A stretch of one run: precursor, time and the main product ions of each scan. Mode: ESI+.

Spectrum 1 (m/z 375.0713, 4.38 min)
| No. | m/z | norm. int. |
| ---: | ---: | ---: |
| 1 | 104.0345 | 41 |
| 2 | 307.1576 | 42 |
| 3 | 316.0580 | 85 |
| 4 | 329.0302 | 148 |
| 5 | 331.0443 | 87 |
| 6 | 331.0816 | 42 |
| 7 | 342.0364 | 759 |
| 8 | 343.0421 | 78 |
| 9 | 344.0514 | 215 |
| 10 | 345.0231 | 246 |
| 11 | 359.0407 | 89 |
| 12 | 360.0468 | 999 |
| 13 | 361.0518 | 81 |
| 14 | 375.0703 | 901 |

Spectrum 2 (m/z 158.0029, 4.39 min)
| No. | m/z | norm. int. |
| ---: | ---: | ---: |
| 1 | 55.9351 | 118 |
| 2 | 74.9380 | 77 |
| 3 | 78.9975 | 180 |
| 4 | 97.0079 | 328 |
| 5 | 106.9922 | 972 |
| 6 | 115.9642 | 191 |
| 7 | 117.9596 | 84 |
| 8 | 125.0025 | 999 |
| 9 | 128.9507 | 143 |
| 10 | 135.9453 | 72 |

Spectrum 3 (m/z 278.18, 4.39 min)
| No. | m/z | norm. int. |
| ---: | ---: | ---: |
| 1 | 57.0705 | 158 |
| 2 | 61.0112 | 42 |
| 3 | 67.0547 | 41 |
| 4 | 81.0703 | 49 |
| 5 | 95.0858 | 46 |
| 6 | 107.0858 | 43 |
| 7 | 149.0233 | 62 |
| 8 | 179.1064 | 117 |
| 9 | 235.1689 | 999 |
| 10 | 236.1726 | 280 |
| 11 | 278.1832 | 79 |

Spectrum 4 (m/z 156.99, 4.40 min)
| No. | m/z | norm. int. |
| ---: | ---: | ---: |
| 1 | 74.9380 | 310 |
| 2 | 78.9975 | 113 |
| 3 | 92.9484 | 114 |
| 4 | 97.0079 | 228 |
| 5 | 106.9921 | 623 |
| 6 | 115.9642 | 999 |
| 7 | 125.0025 | 722 |
| 8 | 126.9555 | 45 |
| 9 | 133.9745 | 177 |

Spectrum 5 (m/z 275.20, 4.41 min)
| No. | m/z | norm. int. |
| ---: | ---: | ---: |
| 1 | 55.0549 | 414 |
| 2 | 79.0546 | 419 |
| 3 | 81.0704 | 430 |
| 4 | 93.0702 | 493 |
| 5 | 105.0703 | 761 |
| 6 | 107.0492 | 469 |
| 7 | 107.0857 | 441 |
| 8 | 119.0858 | 673 |
| 9 | 131.0855 | 397 |
| 10 | 133.1012 | 751 |
| 11 | 147.1167 | 614 |
| 12 | 149.0959 | 539 |
| 13 | 173.1322 | 429 |
| 14 | 275.2002 | 999 |

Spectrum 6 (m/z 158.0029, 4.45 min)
| No. | m/z | norm. int. |
| ---: | ---: | ---: |
| 1 | 55.9350 | 116 |
| 2 | 74.9380 | 85 |
| 3 | 78.9974 | 183 |
| 4 | 97.0078 | 312 |
| 5 | 102.0915 | 40 |
| 6 | 106.9921 | 943 |
| 7 | 115.9641 | 211 |
| 8 | 117.9595 | 82 |
| 9 | 125.0025 | 999 |
| 10 | 128.9507 | 142 |
| 11 | 135.9452 | 69 |
| 12 | 146.9610 | 40 |

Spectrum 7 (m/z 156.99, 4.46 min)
| No. | m/z | norm. int. |
| ---: | ---: | ---: |
| 1 | 74.9380 | 317 |
| 2 | 78.9975 | 151 |
| 3 | 92.9484 | 95 |
| 4 | 97.0079 | 251 |
| 5 | 106.9922 | 697 |
| 6 | 115.9642 | 999 |
| 7 | 125.0025 | 797 |
| 8 | 126.9555 | 46 |
| 9 | 133.9745 | 176 |

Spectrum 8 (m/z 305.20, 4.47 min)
| No. | m/z | norm. int. |
| ---: | ---: | ---: |
| 1 | 121.1014 | 53 |
| 2 | 122.1047 | 38 |
| 3 | 149.0596 | 444 |
| 4 | 150.0630 | 374 |
| 5 | 151.0656 | 54 |
| 6 | 175.0752 | 34 |
| 7 | 176.0788 | 51 |
| 8 | 199.1114 | 173 |
| 9 | 200.1149 | 455 |
| 10 | 201.1192 | 41 |
| 11 | 202.1309 | 45 |
| 12 | 268.1776 | 82 |
| 13 | 286.1888 | 38 |
| 14 | 305.2013 | 999 |

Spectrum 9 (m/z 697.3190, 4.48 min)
| No. | m/z | norm. int. |
| ---: | ---: | ---: |
| 1 | 63.9706 | 48 |
| 2 | 63.9742 | 252 |
| 3 | 422.0573 | 18 |
| 4 | 434.0659 | 15 |
| 5 | 473.8520 | 16 |
| 6 | 697.3187 | 999 |

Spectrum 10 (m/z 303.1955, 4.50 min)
| No. | m/z | norm. int. |
| ---: | ---: | ---: |
| 1 | 121.1013 | 18 |
| 2 | 149.0596 | 187 |
| 3 | 175.0751 | 24 |
| 4 | 175.1120 | 13 |
| 5 | 199.1116 | 130 |
| 6 | 201.1279 | 12 |
| 7 | 213.1270 | 16 |
| 8 | 225.1266 | 11 |
| 9 | 267.1743 | 19 |
| 10 | 303.1951 | 999 |

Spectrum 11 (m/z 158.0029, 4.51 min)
| No. | m/z | norm. int. |
| ---: | ---: | ---: |
| 1 | 55.9351 | 120 |
| 2 | 57.0705 | 41 |
| 3 | 74.9381 | 84 |
| 4 | 78.9975 | 195 |
| 5 | 97.0079 | 308 |
| 6 | 102.0916 | 45 |
| 7 | 106.9922 | 999 |
| 8 | 115.9642 | 211 |
| 9 | 117.9596 | 82 |
| 10 | 125.0025 | 949 |
| 11 | 128.9507 | 141 |
| 12 | 135.9452 | 64 |

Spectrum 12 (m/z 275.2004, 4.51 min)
| No. | m/z | norm. int. |
| ---: | ---: | ---: |
| 1 | 71.0861 | 700 |
| 2 | 81.0703 | 552 |
| 3 | 91.0547 | 463 |
| 4 | 95.0858 | 559 |
| 5 | 99.0807 | 439 |
| 6 | 105.0698 | 422 |
| 7 | 107.0495 | 392 |
| 8 | 119.0855 | 400 |
| 9 | 133.1011 | 826 |
| 10 | 159.1167 | 885 |
| 11 | 161.0959 | 596 |
| 12 | 163.1121 | 403 |
| 13 | 257.1892 | 503 |
| 14 | 275.2005 | 999 |

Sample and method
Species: Euphorbiaceae
Acquired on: Q-Exactive Plus
Preparation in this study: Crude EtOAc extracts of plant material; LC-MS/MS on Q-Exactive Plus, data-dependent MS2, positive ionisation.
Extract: ethyl acetate
Material: plant crude extract
Method: Q-Exactive Plus, ddMS2, positive mode
Setting: New Caledonia
Dataset: New Caledonian Euphorbiaceae part2
MassIVE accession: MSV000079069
